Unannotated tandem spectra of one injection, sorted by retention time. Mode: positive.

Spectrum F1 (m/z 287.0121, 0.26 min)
dominant [over 40%]:
106.9500 180.9881 219.0252 241.0105
intermediate [10 to 40%]:
120.9653 149.9911 150.9778 229.9836 243.0057
minor [up to 10%]:
220.0276

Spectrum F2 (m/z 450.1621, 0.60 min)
dominant [over 40%]:
137.0452
intermediate [10 to 40%]:
113.0354 269.0873
minor [up to 10%]:
132.1012 138.0468 173.1328 241.1194 245.0798 270.0904 448.1603

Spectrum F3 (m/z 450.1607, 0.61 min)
dominant [over 40%]:
137.0454
intermediate [10 to 40%]:
113.0354 245.0802 269.0877
minor [up to 10%]:
84.0830 132.0991 138.0488 147.1133 241.0674 241.1173

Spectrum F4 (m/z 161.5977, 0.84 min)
dominant [over 40%]:
120.0809
intermediate [10 to 40%]:
98.0616 98.9763 116.0718 153.0845 158.0935
minor [up to 10%]:
84.9620 132.0589 147.0697 159.1006

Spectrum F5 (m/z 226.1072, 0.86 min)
dominant [over 40%]:
226.1094
intermediate [10 to 40%]:
98.9774 108.0441 113.0329 125.0675 129.1063 162.0225 209.1058 209.1289 217.1336

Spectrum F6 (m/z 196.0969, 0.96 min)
dominant [over 40%]:
173.9857 196.0982
intermediate [10 to 40%]:
86.0986 101.0590 132.9571 150.9691 155.9722
minor [up to 10%]:
153.0531 153.9809 171.9866

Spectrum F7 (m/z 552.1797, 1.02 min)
dominant [over 40%]:
152.0564
intermediate [10 to 40%]:
137.0461 153.0598 284.0978
minor [up to 10%]:
224.0470 269.0811 269.1065 285.0915 550.2316 550.2866

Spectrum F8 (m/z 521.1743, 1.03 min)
dominant [over 40%]:
137.0456
intermediate [10 to 40%]:
136.0621 252.1087 268.1050
minor [up to 10%]:
117.0554 138.0471 253.0943 269.0860 270.0930 519.1833

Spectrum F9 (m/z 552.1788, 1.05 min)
dominant [over 40%]:
152.0562 284.0979
intermediate [10 to 40%]:
137.0449 153.0584
minor [up to 10%]:
135.0292 269.0892 285.0968

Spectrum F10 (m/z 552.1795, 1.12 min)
dominant [over 40%]:
152.0565 284.0984
intermediate [10 to 40%]:
137.0459
minor [up to 10%]:
86.1004 135.0294 153.0468 285.0969 347.2007 550.2225 550.2855

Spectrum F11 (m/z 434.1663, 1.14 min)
dominant [over 40%]:
137.0455
intermediate [10 to 40%]:
138.0486 269.0869
minor [up to 10%]:
120.0785 130.0524 152.0569 432.2486

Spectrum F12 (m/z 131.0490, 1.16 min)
dominant [over 40%]:
103.0558
intermediate [10 to 40%]:
84.9604 86.0976 131.0512
minor [up to 10%]:
98.9757 103.0358 104.0578 105.0434 116.9885 120.0265

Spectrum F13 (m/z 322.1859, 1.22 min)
dominant [over 40%]:
322.1831
intermediate [10 to 40%]:
120.0821 163.0592 175.1218 176.1225 261.1223 305.1577
minor [up to 10%]:
138.0184 166.0853 314.1142

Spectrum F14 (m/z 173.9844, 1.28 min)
dominant [over 40%]:
132.9562 150.9698 155.9726 173.9835
intermediate [10 to 40%]:
86.0989 115.0836 149.9876 151.0880 167.9696 171.9693

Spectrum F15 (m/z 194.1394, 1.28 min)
dominant [over 40%]:
86.0980 150.9698 164.9856 175.1195 194.1393
intermediate [10 to 40%]:
101.0034 116.0704 142.9552 155.9666 174.9709

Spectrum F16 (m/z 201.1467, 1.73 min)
dominant [over 40%]:
86.0974 201.1487
intermediate [10 to 40%]:
175.1194
minor [up to 10%]:
87.1003 116.0731 156.1126 158.0934 178.0964 182.0791 184.0946

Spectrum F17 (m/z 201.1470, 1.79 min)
dominant [over 40%]:
86.0975 201.1482
intermediate [10 to 40%]:
175.1183
minor [up to 10%]:
87.1010 120.0819 156.0751 156.1130 158.0915 176.1226 199.1807

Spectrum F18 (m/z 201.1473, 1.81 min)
dominant [over 40%]:
86.0972 201.1492
intermediate [10 to 40%]:
175.1194
minor [up to 10%]:
98.9791 115.0882 116.0710 120.0770 130.0515 130.0956 199.1818

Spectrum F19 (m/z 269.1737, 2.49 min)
dominant [over 40%]:
269.1735
intermediate [10 to 40%]:
84.0844 119.0868 120.0822 137.0380 165.0909 198.0933 233.1515 251.1651 266.0397

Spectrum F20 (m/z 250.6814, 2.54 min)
dominant [over 40%]:
86.0982
intermediate [10 to 40%]:
87.1031 132.1004 156.0773 185.0988 189.0507 211.1522 228.1863 249.1295 249.1611

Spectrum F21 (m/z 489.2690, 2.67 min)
dominant [over 40%]:
227.1265 245.1382
intermediate [10 to 40%]:
121.1018 163.1120 181.1218 191.1069 209.1186 228.1312
minor [up to 10%]:
86.0974 192.1112

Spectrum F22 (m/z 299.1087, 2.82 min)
dominant [over 40%]:
299.1089
intermediate [10 to 40%]:
120.0817 297.1322
minor [up to 10%]:
129.1035 134.0951 166.0902 178.1041 192.1015 193.0993 255.1087

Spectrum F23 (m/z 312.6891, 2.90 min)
dominant [over 40%]:
86.0979 132.1008 249.0991 267.1088
intermediate [10 to 40%]:
120.0815 194.0928 221.1027 233.1475 311.1884 312.6925

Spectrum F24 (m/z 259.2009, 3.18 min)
dominant [over 40%]:
160.1326 259.1995
intermediate [10 to 40%]:
86.0973
minor [up to 10%]:
120.0795 141.0948 146.1166 161.1376 166.0848 185.1652 213.1606

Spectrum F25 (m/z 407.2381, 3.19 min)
dominant [over 40%]:
86.0975 128.1063 287.1952 407.2346
intermediate [10 to 40%]:
120.0816 129.1107 136.0766 245.1855 288.2019 371.2200

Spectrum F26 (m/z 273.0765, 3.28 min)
dominant [over 40%]:
81.0739 139.0430 143.0941 144.0906 156.0681 203.1075 237.1524 251.0899 255.1594 256.1421

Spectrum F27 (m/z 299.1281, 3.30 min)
dominant [over 40%]:
281.1155
intermediate [10 to 40%]:
133.0646 145.0648 159.0850 161.0604 179.0722 199.1480 263.1042 281.0450 282.1205

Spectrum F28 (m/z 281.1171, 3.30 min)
dominant [over 40%]:
281.1147
intermediate [10 to 40%]:
132.0502 145.0656 183.0992 234.1263 261.0411
minor [up to 10%]:
133.1019 161.0644 240.1190 279.1736

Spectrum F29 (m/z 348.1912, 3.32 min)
dominant [over 40%]:
86.0980 304.2037 346.2011 348.1937
intermediate [10 to 40%]:
84.0452 159.1139 160.1294 197.1247 285.1901 346.2391

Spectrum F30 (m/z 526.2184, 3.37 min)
dominant [over 40%]:
86.0960 120.0797 129.1011 325.1179 353.1148 494.1919 524.2833 526.2160
intermediate [10 to 40%]:
136.0741 385.1395

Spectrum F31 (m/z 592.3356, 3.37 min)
dominant [over 40%]:
86.0974 120.0806 129.1014 187.1074 311.1370 312.1467 452.2156 589.3292 590.3287 592.3392

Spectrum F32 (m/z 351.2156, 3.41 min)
dominant [over 40%]:
315.1975
intermediate [10 to 40%]:
120.0792 166.0877 178.1332 188.0698 269.1689 297.1797 333.2027 349.2534 351.2117

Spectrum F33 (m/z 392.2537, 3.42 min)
dominant [over 40%]:
86.0977 120.0805 227.1757 279.1698 392.2565
intermediate [10 to 40%]:
199.1792 228.1792 233.1651 261.1624
minor [up to 10%]:
390.2203

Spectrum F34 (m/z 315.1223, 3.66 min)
dominant [over 40%]:
149.0605 297.1059 315.1217
intermediate [10 to 40%]:
119.0880 121.0643 123.1133 145.0629 296.2276 306.1791 313.1554

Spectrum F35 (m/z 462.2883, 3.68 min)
dominant [over 40%]:
150.0577
intermediate [10 to 40%]:
86.0979 129.1016 133.0298 133.0627 185.1279 279.1704 460.2637
minor [up to 10%]:
120.0807 188.1438

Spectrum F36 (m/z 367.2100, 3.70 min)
dominant [over 40%]:
367.2061
intermediate [10 to 40%]:
84.0826 365.1947
minor [up to 10%]:
166.0891 225.1643 248.1272 255.0680 357.7094 360.8630 365.2651

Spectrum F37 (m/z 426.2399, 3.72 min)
dominant [over 40%]:
86.0961 120.0796 233.1638 261.1616 426.2384
intermediate [10 to 40%]:
143.1187 177.0558 262.1641 424.2762 424.3123

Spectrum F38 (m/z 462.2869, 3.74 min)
dominant [over 40%]:
150.0592
intermediate [10 to 40%]:
86.0974 104.0520 120.0825
minor [up to 10%]:
125.0984 133.0293 152.0543 189.1078 460.2043 460.2559

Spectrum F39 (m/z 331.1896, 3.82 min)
dominant [over 40%]:
147.0796 331.1852
intermediate [10 to 40%]:
86.0980 131.0833 148.0835 160.1315 202.1250 313.1330 313.1809 315.1990

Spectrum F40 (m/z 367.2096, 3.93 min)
dominant [over 40%]:
367.2071
minor [up to 10%]:
112.1136 129.1030 149.1343 177.1020 239.1748 349.2053 365.1944 365.2457 365.2841

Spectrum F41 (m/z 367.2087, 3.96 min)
dominant [over 40%]:
367.2083
minor [up to 10%]:
86.0977 133.1021 269.0836 301.1802 302.1855 334.7289 347.1876 365.1262 365.2324

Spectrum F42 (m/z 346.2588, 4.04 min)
dominant [over 40%]:
346.2579
minor [up to 10%]:
142.1194 216.1017 245.1211 273.1451 275.1960 301.1425 303.1295 309.2031 326.1727

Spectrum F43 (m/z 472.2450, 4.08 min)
dominant [over 40%]:
180.1019 347.1658 472.2462
intermediate [10 to 40%]:
118.0895 156.0772 181.1038 243.1712 348.1584 469.3055 470.3170

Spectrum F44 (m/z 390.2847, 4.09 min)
dominant [over 40%]:
104.0720 390.2859
intermediate [10 to 40%]:
276.1812
minor [up to 10%]:
105.0736 184.0753 199.1526 371.2569 371.2940 373.2729 388.7414

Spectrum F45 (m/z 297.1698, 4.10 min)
dominant [over 40%]:
126.0898 297.1717
intermediate [10 to 40%]:
124.0743 136.0777 211.1218 225.1384 239.1514 284.1489 285.1555 295.1908

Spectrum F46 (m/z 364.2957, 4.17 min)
dominant [over 40%]:
364.2963
intermediate [10 to 40%]:
317.2590 335.2708 347.2630
minor [up to 10%]:
328.2821 329.2605 336.2693 345.1692 346.2919 348.2732

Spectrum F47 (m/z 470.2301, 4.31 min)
dominant [over 40%]:
345.1436 470.2281
intermediate [10 to 40%]:
158.1193 346.1431 468.2855 468.3325
minor [up to 10%]:
86.0988 467.2816 468.1987 468.2328

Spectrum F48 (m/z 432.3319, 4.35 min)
dominant [over 40%]:
118.0859 432.3275
intermediate [10 to 40%]:
110.0730 120.0644 120.0833 158.0273 304.1254 412.2269 417.3418 430.2232

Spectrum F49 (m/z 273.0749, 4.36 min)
dominant [over 40%]:
273.0732
intermediate [10 to 40%]:
102.9754 109.1076 120.0865 145.1106 147.0443 153.0176 223.1152 232.2350 253.9792

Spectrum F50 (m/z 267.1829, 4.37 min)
dominant [over 40%]:
212.1704 226.1679 235.1719
intermediate [10 to 40%]:
177.1580 198.1768 240.1678 249.1686 254.0678 256.2067 257.1019

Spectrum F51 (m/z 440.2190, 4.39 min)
dominant [over 40%]:
299.2024 440.2179
intermediate [10 to 40%]:
120.0788 142.0242 145.1009 300.1997 421.2625 438.1982 438.2650 438.2977

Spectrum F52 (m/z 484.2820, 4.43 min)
dominant [over 40%]:
484.2813
intermediate [10 to 40%]:
95.0846 116.0725 121.0985 156.0775 161.1350 236.0904 467.2622 469.2856 482.3145

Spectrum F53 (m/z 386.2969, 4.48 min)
dominant [over 40%]:
112.1123 160.1323 199.1819 216.1368 227.1727 253.1947 350.2686 384.2858
intermediate [10 to 40%]:
86.0938 217.1391

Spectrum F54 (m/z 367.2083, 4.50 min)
dominant [over 40%]:
367.2120
intermediate [10 to 40%]:
304.1714 365.1976 365.2186
minor [up to 10%]:
273.1915 274.1431 294.1031 309.0706 349.1749 350.2224

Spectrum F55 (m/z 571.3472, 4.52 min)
dominant [over 40%]:
355.2633 373.2739
intermediate [10 to 40%]:
86.0968 120.0783 257.1025 374.2774 391.2862 392.2843 439.2336 569.3557

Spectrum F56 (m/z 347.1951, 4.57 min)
dominant [over 40%]:
257.1617 331.1878 347.1931
intermediate [10 to 40%]:
121.1040 145.0631 163.0744 258.1738 301.1474 313.1852 332.2030

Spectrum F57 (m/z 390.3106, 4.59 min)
dominant [over 40%]:
390.3093
intermediate [10 to 40%]:
361.2865 371.2642 372.2959 373.2850 375.2593
minor [up to 10%]:
119.0889 328.2269 343.2767 355.2834

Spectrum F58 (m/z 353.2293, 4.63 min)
dominant [over 40%]:
351.2217 353.2281
intermediate [10 to 40%]:
114.0668 185.1456 191.1068 222.1236 284.1192 301.2050 308.1162 319.2270

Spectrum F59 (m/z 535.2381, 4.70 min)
dominant [over 40%]:
87.0448 173.0814
intermediate [10 to 40%]:
191.0913 516.2966 517.2964 533.3355
minor [up to 10%]:
197.1367 259.1113 277.1348 480.2809

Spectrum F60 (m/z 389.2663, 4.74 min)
dominant [over 40%]:
371.2574
intermediate [10 to 40%]:
86.0983 243.1292 244.1864 335.2460 353.2437 372.2497 373.2669 387.1786 387.2567

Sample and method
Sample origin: Mus musculus
Instrument: maXis
Preparation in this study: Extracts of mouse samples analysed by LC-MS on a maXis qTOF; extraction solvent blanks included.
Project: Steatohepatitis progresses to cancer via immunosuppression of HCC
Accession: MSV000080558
